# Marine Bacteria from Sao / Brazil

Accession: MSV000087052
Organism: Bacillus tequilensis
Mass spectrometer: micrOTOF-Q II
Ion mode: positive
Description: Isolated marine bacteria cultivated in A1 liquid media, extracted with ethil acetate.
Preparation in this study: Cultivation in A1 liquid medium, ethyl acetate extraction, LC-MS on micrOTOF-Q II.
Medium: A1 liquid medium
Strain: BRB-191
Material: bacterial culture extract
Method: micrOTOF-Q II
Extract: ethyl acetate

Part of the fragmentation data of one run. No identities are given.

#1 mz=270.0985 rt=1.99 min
0-5%:
92.048, 93.047, 96.040, 100.070, 105.048, 106.050, 107.074, 109.056, 112.067, 117.087, 118.017, 119.030, 120.048, 123.066, 124.074, 130.057, 132.078, 137.045, 141.068, 149.066, 172.100, 254.105, 267.152, 267.885
5-25%:
110.060, 126.054, 136.057, 268.117
25-60%:
108.046
60-100%:
270.100

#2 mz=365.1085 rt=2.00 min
5-25%:
94.063, 97.019, 104.047, 104.106, 106.062, 110.057, 113.023, 118.084, 120.043, 123.087, 129.095, 134.067, 142.069, 146.091, 154.078, 159.075, 161.098, 180.025, 250.082, 257.130, 268.104, 278.080, 282.151, 284.094, 285.983, 287.133, 293.054, 300.048, 312.138, 332.095, 346.128
25-60%:
107.049, 126.057, 130.074, 363.186
60-100%:
108.044

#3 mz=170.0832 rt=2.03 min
0-5%:
105.931, 160.072
5-25%:
89.035, 91.048, 93.062, 94.061, 96.039, 97.046, 104.044, 107.054, 108.050, 110.057, 111.024, 114.049, 115.061, 117.055, 119.071, 121.081, 123.072, 124.065, 125.048, 126.057, 130.043, 138.869, 140.116, 151.087, 153.068, 154.054
60-100%:
106.069, 109.053, 134.062

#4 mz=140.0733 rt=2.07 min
5-25%:
94.062, 95.051, 96.075, 97.088, 107.064, 110.092, 138.085
25-60%:
120.079, 123.068
60-100%:
122.061

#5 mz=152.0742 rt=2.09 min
25-60%:
91.051, 95.067, 97.032, 106.062, 109.051, 117.052, 122.076, 137.019
60-100%:
94.054, 108.093, 110.070, 136.094

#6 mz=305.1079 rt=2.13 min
0-5%:
83.056, 94.058, 95.063, 96.036, 100.015, 100.064, 101.052, 104.050, 107.054, 109.064, 114.093, 118.055, 128.011, 132.074, 141.070, 147.053, 163.143, 172.094, 274.121, 276.124, 279.093, 285.132, 286.104, 286.851, 287.168, 288.129
5-25%:
93.050, 108.045, 110.056, 121.080, 122.056, 123.088, 278.126, 303.176
25-60%:
277.117
60-100%:
305.109

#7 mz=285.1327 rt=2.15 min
0-5%:
93.036, 94.007, 137.059, 159.083, 257.124
5-25%:
90.005, 94.062, 95.063, 96.041, 103.054, 104.052, 106.061, 109.050, 111.065, 118.067, 119.043, 120.082, 122.061, 126.065, 128.050, 131.068, 132.072, 134.063, 136.059, 138.048, 265.182, 266.100, 267.051, 268.116, 269.101, 272.114, 283.112
25-60%:
108.055, 110.070
60-100%:
124.074, 285.134

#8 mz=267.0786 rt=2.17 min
0-5%:
91.052, 99.037, 111.004, 111.150, 114.079, 121.034, 125.098, 136.953, 250.107
5-25%:
94.063, 95.038, 96.038, 98.998, 106.064, 107.047, 108.048, 109.053, 119.034, 122.060, 123.074, 124.072, 137.046, 150.011, 265.109
25-60%:
110.065
60-100%:
136.061

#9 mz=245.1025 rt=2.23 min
0-5%:
94.057, 107.061, 111.078, 113.040, 117.057, 118.097, 124.083, 127.048, 135.059, 138.061, 145.087, 162.075, 183.097
5-25%:
97.068, 98.060, 102.094, 103.050, 106.068, 108.067, 110.059, 112.037, 115.053, 122.029, 126.082, 128.053
25-60%:
181.093
60-100%:
125.070

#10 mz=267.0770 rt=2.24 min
0-5%:
99.043, 127.008
5-25%:
91.047, 92.016, 98.977, 100.070, 101.018, 106.073, 108.078, 109.024, 117.061, 121.984, 123.112, 136.838, 137.042, 155.060, 256.950
60-100%:
110.060, 119.035, 136.060

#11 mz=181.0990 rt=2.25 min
0-5%:
136.043
5-25%:
77.949, 94.056, 110.906, 146.053
25-60%:
107.053, 108.042, 110.059, 117.052, 118.068, 119.087, 122.085, 125.067, 161.095
60-100%:
106.059

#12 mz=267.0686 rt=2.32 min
5-25%:
110.052, 121.028, 155.090, 192.191, 227.246
25-60%:
105.027, 108.038, 109.046, 112.997, 117.954, 120.072, 122.057, 128.058, 137.034, 192.005
60-100%:
119.037, 136.058

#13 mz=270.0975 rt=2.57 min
0-5%:
92.033, 96.960, 99.010, 107.090, 109.065, 117.901, 117.953, 123.036, 127.054, 128.944, 130.045, 135.967, 137.069, 149.079, 237.948
5-25%:
94.034, 110.059, 119.038, 136.068, 268.103
25-60%:
108.042
60-100%:
270.096

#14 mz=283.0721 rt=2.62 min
5-25%:
92.057, 97.076, 100.072, 101.030, 105.063, 107.059, 108.045, 109.072, 109.974, 111.072, 112.048, 112.845, 113.997, 115.005, 118.090, 121.029, 123.015, 124.046, 129.015, 140.065, 157.072, 192.072, 264.709, 266.131, 281.113
25-60%:
94.058, 100.014, 106.062
60-100%:
110.062, 122.058

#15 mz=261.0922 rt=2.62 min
5-25%:
80.045, 94.063, 95.031, 98.094, 107.049, 108.061, 109.047, 111.048, 112.038, 115.037, 116.052, 121.072, 122.049, 124.053, 127.042, 128.056, 130.060, 133.060, 140.069, 142.065, 152.065, 153.063, 154.022, 156.084, 169.053, 198.096, 208.845
25-60%:
97.072, 105.040, 106.066, 110.060, 113.070, 114.051, 123.057, 197.094
60-100%:
141.066

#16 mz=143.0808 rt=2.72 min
5-25%:
99.021
60-100%:
113.026

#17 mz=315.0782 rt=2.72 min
0-5%:
93.049, 99.088, 106.062, 107.041, 119.035, 120.047, 121.085, 128.057, 134.056, 151.093, 164.064, 274.984, 283.024, 296.158, 299.097
5-25%:
91.049, 98.037, 100.077, 105.036, 108.050, 109.055, 110.056, 123.085, 126.082, 130.041, 136.069, 137.048, 152.078, 154.095, 177.104, 256.998, 278.069, 281.143, 313.171
25-60%:
124.072
60-100%:
97.023

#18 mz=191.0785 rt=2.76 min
5-25%:
94.090, 97.041, 104.041, 105.056, 115.046, 129.027
25-60%:
103.043, 108.060, 109.064, 110.063, 117.049, 118.063, 119.072, 145.128
60-100%:
91.049, 112.033, 130.058

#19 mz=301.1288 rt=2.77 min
0-5%:
96.049, 111.013, 112.945, 118.057, 128.946, 130.057, 136.035, 140.068, 205.201, 255.093, 264.096, 267.085, 269.100, 285.020, 295.793, 299.060
5-25%:
92.896, 95.057, 113.103, 123.084, 126.046, 129.991, 138.090, 203.054, 268.084, 273.128, 283.101, 284.108
25-60%:
110.069
60-100%:
301.125

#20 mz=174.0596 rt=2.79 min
0-5%:
89.029
5-25%:
90.040, 94.064, 97.071, 98.057, 112.023, 115.080, 117.051, 118.061, 119.050, 132.103, 136.067, 147.058
25-60%:
91.051, 104.054, 128.048, 129.053, 146.060, 174.058
60-100%:
102.043, 103.050, 130.062

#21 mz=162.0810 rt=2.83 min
0-5%:
95.062
5-25%:
105.140, 117.057, 118.053, 130.069, 146.095
25-60%:
86.053, 89.040, 100.077, 102.046, 107.081, 135.065
60-100%:
105.069, 108.052

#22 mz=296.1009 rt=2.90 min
0-5%:
190.072
5-25%:
100.102, 101.083, 119.078, 120.068, 124.073, 131.874, 138.102, 140.068, 144.061, 149.086, 162.123, 166.069, 168.116, 176.038, 211.022, 235.121, 250.100, 254.993, 265.076, 266.109, 273.003, 274.023, 279.089, 280.081, 280.227, 281.074
25-60%:
108.056, 294.127
60-100%:
278.097, 296.105

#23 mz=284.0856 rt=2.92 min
5-25%:
134.944, 154.063, 266.095, 267.122, 269.308, 269.870
25-60%:
99.090, 105.079, 108.078, 110.081, 130.073, 137.028, 139.047, 145.071, 157.055, 165.055, 265.106
60-100%:
124.063, 282.131

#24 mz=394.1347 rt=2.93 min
5-25%:
102.935, 108.055, 109.055, 111.097, 112.063, 123.065, 128.081, 130.066, 146.063, 164.082, 167.079, 168.062, 186.075, 214.048, 251.124, 259.115, 261.997, 281.075, 282.138, 289.127, 295.100, 295.311, 303.135, 313.062, 333.206, 334.168, 350.033, 351.042, 356.258, 360.123, 368.082, 375.169, 379.183
25-60%:
106.066, 110.073
60-100%:
262.093

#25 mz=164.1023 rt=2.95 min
0-5%:
116.042, 121.960
5-25%:
90.039, 93.035, 96.054, 107.069, 108.059, 122.066, 123.052, 130.074, 132.085, 147.897, 149.069, 150.010, 158.070
25-60%:
95.059, 100.076, 103.049, 104.044, 106.079, 109.012, 117.065, 118.069
60-100%:
105.065

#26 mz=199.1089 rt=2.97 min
5-25%:
93.040, 97.062, 103.045, 104.045, 106.059, 109.078, 115.045, 118.064, 118.961, 125.085, 127.118, 132.073, 158.083, 159.093
25-60%:
108.068, 110.067, 112.036, 122.066, 124.073, 153.110
60-100%:
130.065

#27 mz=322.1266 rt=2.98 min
0-5%:
146.929, 281.126, 287.192, 319.757, 319.891
5-25%:
106.062, 107.045, 109.062, 124.072, 125.068, 134.061, 159.076, 167.089, 214.082, 270.098, 274.025, 279.090, 283.068, 285.078, 287.062, 289.338, 302.126, 304.113, 305.113, 306.129, 312.072
25-60%:
110.064
60-100%:
322.130

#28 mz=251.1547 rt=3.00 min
0-5%:
98.044, 108.912, 119.050, 124.078, 133.069, 156.068, 231.129
5-25%:
93.041, 94.057, 103.046, 105.066, 106.068, 107.076, 108.062, 109.060, 111.071, 113.980, 117.045, 118.065, 120.950, 121.059, 131.077, 134.070, 146.061, 152.077, 161.169, 166.104, 172.077, 189.037, 249.139, 251.156
60-100%:
110.070

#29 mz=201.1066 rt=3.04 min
0-5%:
97.017, 106.045, 129.042, 156.061, 184.094
5-25%:
95.063, 98.055, 104.058, 109.094, 111.052, 113.023, 119.061, 123.060, 125.072, 128.060, 131.067, 137.082, 142.061, 143.069, 154.104, 158.080, 160.073, 161.969
25-60%:
103.051, 115.051
60-100%:
130.065

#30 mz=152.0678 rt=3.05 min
5-25%:
91.055, 106.069, 108.042, 109.061, 111.052, 116.983, 123.090, 133.049, 136.068
25-60%:
122.059
60-100%:
92.045, 93.050, 110.065

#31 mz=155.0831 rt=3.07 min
5-25%:
82.072, 92.050, 92.117, 97.042, 106.083, 107.075, 136.078, 152.081
25-60%:
98.069, 118.096, 155.087
60-100%:
99.086, 127.086

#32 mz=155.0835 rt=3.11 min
5-25%:
109.108
25-60%:
94.062, 95.040, 98.057, 108.062, 109.042, 110.084, 112.070, 115.080, 119.072, 123.065, 137.031, 139.054
60-100%:
93.046, 99.089, 107.056, 127.090

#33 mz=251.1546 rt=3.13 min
0-5%:
107.050, 121.077, 146.067, 249.136
5-25%:
93.040, 95.064, 111.073, 136.060, 251.151
60-100%:
110.071

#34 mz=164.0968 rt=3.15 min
5-25%:
86.050, 90.044, 92.097, 95.078, 96.044, 102.040, 106.013, 106.084, 108.044, 112.043, 120.122, 123.062, 129.051, 130.090, 133.049, 137.078, 139.058, 149.070, 152.031
25-60%:
92.018, 93.036, 94.061, 103.054, 105.062, 109.034, 110.048, 118.059, 120.043, 122.053, 136.075
60-100%:
117.055, 119.040, 121.046, 132.078, 164.098

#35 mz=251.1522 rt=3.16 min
0-5%:
134.072
5-25%:
93.040, 95.057, 111.072, 249.140
60-100%:
110.071

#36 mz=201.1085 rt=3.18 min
0-5%:
102.047, 113.030, 116.057, 122.055, 137.066, 159.101
5-25%:
105.049, 106.061, 117.057, 128.044, 131.069, 142.061, 143.070, 157.072
25-60%:
103.049, 115.052
60-100%:
130.064

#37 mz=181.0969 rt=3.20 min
0-5%:
95.060
5-25%:
92.045, 93.034, 103.047, 104.929, 105.879, 108.078, 109.003, 110.058, 111.067, 118.073, 120.075, 131.066, 136.074
25-60%:
97.966
60-100%:
106.063

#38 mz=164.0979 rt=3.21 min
0-5%:
130.005, 141.881
5-25%:
93.030, 98.895, 102.030, 103.043, 104.045, 106.059, 107.039, 107.100, 108.040, 116.047, 116.919, 118.065, 122.049, 124.009, 129.043, 131.071, 132.082, 133.085, 134.096, 139.087, 145.078, 152.036
25-60%:
94.033, 117.069, 119.061
60-100%:
95.052, 105.063, 120.039, 121.047

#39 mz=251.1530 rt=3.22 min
0-5%:
121.038
5-25%:
95.057, 111.067
25-60%:
93.040
60-100%:
110.072

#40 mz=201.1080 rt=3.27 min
0-5%:
104.052, 113.032, 116.058, 129.060, 143.077, 159.088
5-25%:
115.053, 117.058, 131.068, 142.061
25-60%:
103.052
60-100%:
130.065
